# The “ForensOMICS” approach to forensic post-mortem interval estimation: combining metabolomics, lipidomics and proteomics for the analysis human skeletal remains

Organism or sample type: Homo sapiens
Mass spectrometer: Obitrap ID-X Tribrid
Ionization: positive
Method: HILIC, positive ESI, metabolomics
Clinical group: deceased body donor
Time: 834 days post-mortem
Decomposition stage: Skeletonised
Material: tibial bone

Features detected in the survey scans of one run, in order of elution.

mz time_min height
315.165 9.78 1.2e5
534.263 9.78 1.0e5
173.461 9.78 9.2e4
581.314 9.78 9.0e4
455.308 9.78 7.9e4
385.219 9.78 6.9e4
244.128 9.81 3.2e5
490.238 9.83 3.8e5
468.256 9.83 1.7e5
323.111 9.83 7.3e4
615.453 9.84 1.9e5
637.467 9.84 1.8e5
392.190 9.84 1.8e5
725.519 9.84 1.8e5
555.298 9.84 1.8e5
295.137 9.84 1.7e5
747.532 9.84 1.6e5
571.427 9.84 1.5e5
301.234 9.84 1.5e5
173.461 9.84 1.1e5
623.451 9.84 1.0e5
273.155 9.84 1.0e5
791.558 9.84 1.0e5
689.490 9.84 9.9e4
520.248 9.84 9.5e4
770.047 9.84 9.4e4
549.916 9.84 9.1e4
507.255 9.84 8.7e4
442.240 9.84 8.7e4
343.208 9.84 8.5e4
711.503 9.84 8.4e4
704.509 9.84 8.2e4
608.384 9.84 7.8e4
498.267 9.84 7.3e4
527.903 9.84 7.2e4
601.940 9.84 7.0e4
433.240 9.84 6.9e4
126.055 9.85 3.9e5
118.086 9.85 3.1e5
125.986 9.85 1.4e5
253.126 9.85 8.9e4
345.224 9.85 8.3e4
187.051 9.85 6.4e4
477.242 9.85 6.3e4
370.208 9.87 1.3e5
285.203 9.87 1.1e5
489.242 9.90 3.6e5
467.260 9.90 2.6e5
535.259 9.90 2.2e5
393.186 9.90 2.2e5
336.163 9.90 1.8e5
371.204 9.90 1.6e5
239.111 9.90 1.6e5
285.166 9.90 1.0e5
689.992 9.90 8.7e4
464.222 9.91 1.4e5
452.250 9.91 1.1e5
299.171 9.92 2.8e5
259.139 9.92 2.8e5
463.227 9.92 1.3e5
575.290 9.92 6.5e4
281.121 9.93 3.7e5
469.240 9.93 2.0e5
302.181 9.93 1.4e5
321.152 9.93 1.3e5
230.149 9.93 1.2e5
449.211 9.93 9.7e4
603.285 9.93 8.0e4
708.329 9.93 7.2e4
441.245 9.93 7.1e4
553.308 9.93 7.0e4
427.229 9.93 6.6e4
144.982 9.94 1.9e5
413.225 9.94 1.2e5
324.163 9.94 1.2e5
174.459 9.94 1.2e5
198.084 9.94 9.4e4
643.850 9.94 7.3e4
429.245 9.94 7.0e4
455.308 9.95 7.7e4
168.074 9.96 3.6e5
475.227 9.96 1.6e5
437.211 9.96 1.1e5
532.248 9.96 8.9e4
566.292 9.96 8.6e4
591.285 9.96 7.2e4
287.218 9.97 3.1e5
453.245 9.97 2.4e5
398.203 9.97 1.8e5
356.192 9.97 1.8e5
463.277 9.97 1.2e5
382.256 9.97 1.1e5
426.246 9.97 9.4e4
429.292 9.98 7.2e4
253.126 9.99 1.7e5
231.144 9.99 1.1e5
315.177 10.00 1.5e5
378.175 10.00 1.1e5
126.054 10.01 3.7e5
352.158 10.01 1.1e5
372.187 10.02 2.2e5
644.312 10.02 8.3e4
509.271 10.03 2.4e5
118.086 10.03 2.2e5
404.190 10.03 2.0e5
343.208 10.03 1.8e5
531.252 10.03 1.7e5
370.208 10.03 1.1e5
330.176 10.03 1.0e5
520.248 10.03 7.9e4
560.278 10.03 7.0e4
484.251 10.03 6.8e4
547.259 10.03 6.8e4
595.318 10.03 6.6e4
617.300 10.03 6.3e4
458.246 10.03 6.3e4
435.195 10.05 2.2e5
413.214 10.06 2.7e5
689.332 10.06 1.2e5
269.121 10.06 9.1e4
454.229 10.07 1.4e5
667.351 10.07 7.1e4
511.250 10.07 6.4e4
130.159 10.08 3.1e5
301.150 10.08 2.9e5
301.234 10.08 2.7e5
295.137 10.08 1.8e5
251.111 10.08 1.2e5
456.256 10.08 1.2e5
478.238 10.08 1.1e5
132.065 10.09 1.9e5
146.980 10.09 1.3e5
111.091 10.09 6.9e4
384.272 10.11 3.7e5
443.308 10.11 1.4e5
464.222 10.11 1.4e5
427.229 10.15 6.9e4
230.197 10.16 3.1e5
296.132 10.16 1.8e5
561.275 10.16 1.2e5
260.171 10.16 1.1e5
366.174 10.16 8.4e4
554.292 10.16 6.4e4
203.040 10.17 2.8e5
392.190 10.17 2.1e5
325.980 10.17 1.4e5
257.993 10.17 1.3e5
416.244 10.17 1.0e5
606.323 10.17 9.4e4
347.962 10.17 7.3e4
414.198 10.18 1.3e5
469.251 10.18 1.3e5
113.071 10.18 1.0e5
500.329 10.18 8.8e4
244.128 10.18 8.1e4
526.261 10.18 7.3e4
612.319 10.18 6.9e4
352.159 10.19 2.3e5
453.245 10.19 1.6e5
160.073 10.19 9.3e4
510.266 10.20 2.3e5
475.227 10.20 1.8e5
393.186 10.20 1.6e5
532.248 10.20 1.3e5
412.219 10.20 1.1e5
225.095 10.20 1.0e5
330.176 10.20 9.5e4
618.296 10.20 7.7e4
645.966 10.20 7.6e4
406.206 10.20 7.2e4
397.219 10.20 7.0e4
511.333 10.20 6.5e4
544.248 10.21 8.2e4
159.080 10.22 2.2e5
592.281 10.23 1.2e5
309.153 10.23 6.8e4
371.204 10.23 6.6e4
570.299 10.23 6.4e4
173.092 10.24 2.4e5
125.986 10.24 1.9e5
341.125 10.24 1.3e5
259.139 10.24 1.2e5
378.175 10.24 7.0e4
381.186 10.24 6.4e4
443.236 10.26 1.6e5
667.477 10.26 1.0e5
524.282 10.26 7.4e4
546.264 10.26 7.3e4
287.171 10.26 7.0e4
343.208 10.27 9.5e4
380.240 10.27 7.9e4
125.986 10.30 2.3e5
441.245 10.30 1.4e5
594.443 10.30 7.3e4
495.795 10.30 6.4e4
358.256 10.31 1.4e5
463.227 10.31 9.1e4
228.181 10.32 2.6e5
383.192 10.32 2.1e5
286.139 10.32 8.5e4
